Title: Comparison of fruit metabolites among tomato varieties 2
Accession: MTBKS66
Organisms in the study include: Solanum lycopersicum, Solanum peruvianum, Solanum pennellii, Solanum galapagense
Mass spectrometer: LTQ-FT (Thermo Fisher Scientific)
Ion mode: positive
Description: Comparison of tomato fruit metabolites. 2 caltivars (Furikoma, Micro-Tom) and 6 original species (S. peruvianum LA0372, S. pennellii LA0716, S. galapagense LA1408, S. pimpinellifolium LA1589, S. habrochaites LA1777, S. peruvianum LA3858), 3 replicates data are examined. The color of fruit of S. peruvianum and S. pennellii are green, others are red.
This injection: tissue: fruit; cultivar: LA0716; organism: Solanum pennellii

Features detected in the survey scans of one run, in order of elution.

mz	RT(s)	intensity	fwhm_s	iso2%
1102.699	1777	3.6e4	437	-
1024.836	1780	4.9e4	37	-
376.042	1780	3.8e4	50	-
818.412	1780	1.7e4	91	-
239.212	1780	1.6e4	117	-
810.377	1780	1.5e4	44	-
266.233	1782	3.7e4	43	-
382.029	1782	1.6e4	22	-
1024.585	1784	2.5e4	37	-
142.098	1788	6.5e4	26	-
377.043	1788	6.4e4	13	-
249.206	1790	3.1e4	71	-
1322.754	1790	2.0e4	13	-
540.938	1790	1.2e4	31	-
541.281	1793	3.3e4	87	-
1322.419	1793	2.1e4	17	-
1322.084	1793	2.0e4	17	-
382.029	1793	1.7e4	17	-
992.565	1793	1.2e4	15	-
625.255	1795	2.8e4	13	-
992.065	1795	2.7e4	13	-
991.815	1795	2.0e4	15	-
269.813	1795	1.2e4	28	-
224.186	1797	1.5e4	24	-
470.357	1806	1.1e4	36	-
539.620	1810	1.7e4	28	-
607.265	1810	1.2e4	46	-
359.750	1812	1.2e4	61	-
224.186	1816	1.5e4	15	-
143.118	1816	1.3e4	63	-
654.320	1816	1.2e4	38	-
266.232	1818	3.7e4	16	-
540.604	1818	1.7e4	165	-
142.097	1820	6.5e4	20	-
316.290	1823	2.7e4	7	-
309.998	1823	1.5e4	11	-
142.098	1825	6.1e4	17	-
810.375	1825	1.4e4	25	-
818.914	1825	1.3e4	22	-
379.038	1827	7.5e4	51	-
